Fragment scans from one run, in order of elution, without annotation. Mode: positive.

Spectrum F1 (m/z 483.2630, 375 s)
- +++ >50%: 437.266
- ++ 15-50%: 438.268 / 449.257
- + <15%: 81.071 / 357.283 / 386.751 / 411.195 / 419.249 / 431.238 / 432.252 / 436.232 / 439.279 / 467.267 / 471.279

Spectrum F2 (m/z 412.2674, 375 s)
- +++ >50%: 357.279
- ++ 15-50%: 95.086 / 247.171
- + <15%: 93.068 / 135.113 / 161.131 / 163.113 / 175.148 / 189.127 / 215.177 / 221.150 / 229.194 / 358.277

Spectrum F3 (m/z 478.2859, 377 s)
- +++ >50%: 306.277
- ++ 15-50%: 307.281 / 431.246 / 449.257
- + <15%: 413.239 / 450.257

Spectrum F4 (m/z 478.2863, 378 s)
- +++ >50%: 306.278
- ++ 15-50%: 307.281
- + <15%: 431.246 / 449.257 / 467.267

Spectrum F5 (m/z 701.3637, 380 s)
- +++ >50%: 701.372
- + <15%: 539.323 / 540.318 / 601.136 / 644.020

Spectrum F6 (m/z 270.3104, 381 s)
- +++ >50%: 270.313
- ++ 15-50%: 186.221
- + <15%: 85.101 / 187.221

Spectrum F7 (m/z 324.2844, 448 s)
- +++ >50%: 67.053 / 81.069 / 95.084
- ++ 15-50%: 62.060 / 69.069 / 79.053 / 91.055 / 93.068 / 105.070 / 109.100 / 306.275
- + <15%: 65.039 / 68.057 / 95.049 / 96.086 / 97.062 / 97.101 / 98.059 / 107.084 / 119.084 / 121.100 / 123.115 / 133.100 / 135.111 / 137.133 / 147.114 / 161.130 / 307.261

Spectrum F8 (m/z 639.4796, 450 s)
- +++ >50%: 339.219 / 357.229
- ++ 15-50%: 375.240
- + <15%: 321.208 / 322.218 / 340.228 / 358.230 / 376.241 / 449.203 / 527.115

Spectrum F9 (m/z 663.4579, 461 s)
- +++ >50%: 663.466
- + <15%: 226.953 / 495.256 / 608.395

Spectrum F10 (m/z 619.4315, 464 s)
- +++ >50%: 540.006 / 619.437
- ++ 15-50%: 393.969 / 415.973 / 455.987 / 475.996 / 477.990 / 558.013
- + <15%: 125.989 / 165.090 / 289.941 / 291.941 / 331.950 / 351.960 / 353.958 / 395.964 / 413.976 / 457.980 / 478.993 / 497.985 / 541.006

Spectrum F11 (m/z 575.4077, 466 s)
- +++ >50%: 575.411
- + <15%: 334.224 / 426.834

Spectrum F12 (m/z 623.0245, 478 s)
- +++ >50%: 540.002 / 623.032
- ++ 15-50%: 475.998 / 477.989 / 558.021
- + <15%: 125.990 / 289.941 / 309.946 / 331.951 / 351.955 / 393.969 / 395.969 / 413.975 / 415.970 / 455.985 / 457.982 / 541.013 / 602.026

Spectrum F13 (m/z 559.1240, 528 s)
- +++ >50%: 559.130
- + <15%: 90.975 / 123.038 / 225.042 / 358.072

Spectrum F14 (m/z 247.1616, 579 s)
- +++ >50%: 124.085
- ++ 15-50%: 107.059 / 148.085
- + <15%: 66.031 / 83.059 / 125.089

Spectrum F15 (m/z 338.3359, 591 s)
- +++ >50%: 69.070 / 81.069 / 83.084 / 93.069 / 95.084 / 97.063 / 97.100 / 100.075 / 107.084 / 109.099 / 111.080 / 114.090 / 121.099 / 135.115
- ++ 15-50%: 67.054 / 71.085 / 79.052 / 83.050 / 86.060 / 94.071 / 111.115 / 123.115 / 125.094 / 128.104 / 149.131 / 153.126 / 163.145 / 296.325

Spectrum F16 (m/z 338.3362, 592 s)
- +++ >50%: 69.069 / 81.069 / 83.085 / 93.069 / 95.084 / 97.063 / 97.100 / 100.074 / 107.084 / 121.099 / 135.115
- ++ 15-50%: 67.054 / 71.085 / 79.053 / 83.048 / 85.101 / 86.059 / 109.099 / 111.079 / 111.115 / 114.090 / 125.094 / 128.105 / 139.110 / 149.130 / 153.125 / 296.329 / 338.338

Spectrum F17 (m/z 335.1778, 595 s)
- +++ >50%: 69.069 / 81.069 / 83.085 / 93.069 / 95.084 / 97.063 / 97.099 / 100.075 / 107.084 / 109.099 / 135.115
- ++ 15-50%: 67.055 / 71.084 / 72.081 / 79.053 / 84.082 / 86.058 / 111.079 / 111.115 / 114.089 / 121.099 / 123.115 / 125.094 / 128.104 / 139.109 / 149.130 / 163.144 / 296.331

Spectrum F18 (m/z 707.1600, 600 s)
- +++ >50%: 707.171
- + <15%: 279.086 / 300.066 / 705.504

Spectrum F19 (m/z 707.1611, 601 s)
- +++ >50%: 707.169
- + <15%: 73.044 / 109.026 / 184.887 / 223.064 / 254.823 / 299.060 / 299.261 / 343.010 / 355.069 / 356.067 / 357.061 / 358.059 / 361.024 / 373.097 / 431.084

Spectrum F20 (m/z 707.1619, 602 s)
- +++ >50%: 707.168
- + <15%: 80.945 / 123.041 / 206.893 / 223.063 / 224.057 / 293.134 / 297.085 / 301.056 / 330.226 / 355.070 / 356.067 / 357.065 / 373.094 / 431.081

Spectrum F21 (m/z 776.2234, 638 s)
- +++ >50%: 355.070
- ++ 15-50%: 223.063 / 225.052 / 285.003 / 297.083 / 299.060 / 356.067 / 357.065 / 359.026 / 361.014 / 371.097 / 372.098 / 429.091 / 430.088 / 446.128
- + <15%: 158.962 / 281.048 / 281.129 / 284.818 / 285.949 / 298.075 / 300.065 / 301.065 / 344.978 / 373.102 / 415.036 / 431.081 / 503.103

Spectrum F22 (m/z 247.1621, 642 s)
- +++ >50%: 124.085
- + <15%: 107.058 / 125.084 / 148.083 / 165.109

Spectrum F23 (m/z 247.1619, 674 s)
- +++ >50%: 124.085
- ++ 15-50%: 148.085
- + <15%: 83.059 / 107.059

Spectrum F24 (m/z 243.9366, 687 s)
- +++ >50%: 124.085
- ++ 15-50%: 148.086
- + <15%: 74.937 / 83.060 / 107.057 / 115.959 / 133.971 / 165.111

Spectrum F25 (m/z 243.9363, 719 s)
- +++ >50%: 124.085
- + <15%: 83.059 / 107.058 / 148.086 / 165.114

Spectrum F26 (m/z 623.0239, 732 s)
- +++ >50%: 540.005 / 623.032
- ++ 15-50%: 158.963 / 216.921 / 477.991
- + <15%: 221.111 / 225.107 / 226.944 / 238.900 / 331.949 / 393.965 / 415.975 / 451.195 / 455.981 / 475.998 / 558.010 / 559.014

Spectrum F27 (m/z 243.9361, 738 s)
- +++ >50%: 124.086
- ++ 15-50%: 148.085
- + <15%: 66.036 / 74.936 / 83.058 / 107.059 / 133.974 / 135.043 / 165.111 / 210.882

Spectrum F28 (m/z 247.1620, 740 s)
- +++ >50%: 124.085
- ++ 15-50%: 148.085
- + <15%: 83.060 / 107.060 / 125.089 / 165.112

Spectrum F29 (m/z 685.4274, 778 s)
- +++ >50%: 685.437
- + <15%: 64.977 / 158.964 / 208.886 / 216.919 / 226.948 / 341.194 / 343.217 / 369.185 / 420.876 / 443.202

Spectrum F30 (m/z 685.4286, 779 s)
- +++ >50%: 685.434
- + <15%: 80.947 / 90.975 / 158.964 / 216.922 / 226.949 / 239.089 / 252.875 / 326.884 / 352.904 / 368.985 / 541.037

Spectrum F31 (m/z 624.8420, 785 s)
- +++ >50%: 622.030
- ++ 15-50%: 226.948 / 623.031
- + <15%: 158.962 / 216.921 / 218.917 / 540.005 / 558.020

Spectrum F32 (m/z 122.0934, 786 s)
- +++ >50%: 106.063
- ++ 15-50%: 77.038 / 79.054 / 105.043 / 107.071 / 120.079 / 122.094
- + <15%: 65.039 / 78.038 / 80.050 / 92.050 / 94.065 / 95.048

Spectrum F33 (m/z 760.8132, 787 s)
- +++ >50%: 226.949
- ++ 15-50%: 216.922 / 218.915 / 352.895 / 420.883
- + <15%: 101.070 / 157.088 / 200.951 / 227.955 / 353.909 / 354.892 / 362.925 / 378.914 / 404.912 / 422.882 / 430.909 / 472.899 / 488.872 / 489.870

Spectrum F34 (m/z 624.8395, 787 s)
- +++ >50%: 622.028
- ++ 15-50%: 216.921 / 226.949 / 623.031
- + <15%: 158.962 / 455.985 / 477.988 / 540.003

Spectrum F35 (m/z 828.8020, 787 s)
- +++ >50%: 226.949
- ++ 15-50%: 216.921 / 352.899 / 354.896 / 362.927 / 420.888
- + <15%: 90.977 / 158.961 / 200.947 / 218.916 / 363.932 / 422.882 / 430.907 / 431.919 / 488.872 / 556.849 / 624.848

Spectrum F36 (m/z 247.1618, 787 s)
- +++ >50%: 124.085
- ++ 15-50%: 148.085
- + <15%: 66.034 / 83.060 / 107.059 / 125.087 / 165.112

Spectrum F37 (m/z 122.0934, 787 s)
- +++ >50%: 106.064 / 120.080 / 122.094
- ++ 15-50%: 77.038 / 79.053 / 105.043 / 107.071
- + <15%: 65.038 / 78.040 / 80.051 / 92.048 / 95.048 / 96.045 / 104.048

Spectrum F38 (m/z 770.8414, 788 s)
- +++ >50%: 226.949
- ++ 15-50%: 362.925 / 430.912
- + <15%: 90.976 / 158.962 / 294.936

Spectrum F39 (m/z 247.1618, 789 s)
- +++ >50%: 124.085
- ++ 15-50%: 148.085
- + <15%: 83.059 / 107.059 / 125.088 / 165.111

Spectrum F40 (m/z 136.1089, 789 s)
- +++ >50%: 120.079 / 121.087
- ++ 15-50%: 79.053 / 106.064 / 136.110
- + <15%: 64.927 / 77.038 / 81.058 / 94.063 / 95.046 / 103.052 / 105.044 / 107.070 / 119.070 / 122.092 / 134.094

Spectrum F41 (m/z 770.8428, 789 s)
- +++ >50%: 226.950
- ++ 15-50%: 362.924 / 430.912
- + <15%: 158.961 / 294.936 / 498.899

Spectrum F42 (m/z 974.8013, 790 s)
- +++ >50%: 226.951 / 430.914
- ++ 15-50%: 158.963 / 362.925 / 498.900 / 566.888 / 634.872 / 702.865
- + <15%: 90.976 / 200.954 / 216.923 / 336.921 / 352.897 / 378.904 / 404.917 / 430.973 / 431.914 / 431.945 / 432.917 / 499.901 / 563.848 / 703.874 / 770.852 / 838.859

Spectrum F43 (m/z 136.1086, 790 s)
- +++ >50%: 120.079 / 121.087
- ++ 15-50%: 79.055 / 106.064 / 136.110
- + <15%: 64.927 / 65.039 / 77.038 / 91.053 / 93.066 / 105.053 / 107.069 / 110.059 / 122.090

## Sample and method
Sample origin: Homo sapiens
Mass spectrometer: maXis
Preparation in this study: Stool extracted overnight at 4 C in 70% methanol with sulfamethoxazole standard, diluted 1:4; Kinetex C18 UPLC, Bruker maxis qTOF, positive mode, data-dependent MS2.
Material: feces
Clinical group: Crohn's disease
Title: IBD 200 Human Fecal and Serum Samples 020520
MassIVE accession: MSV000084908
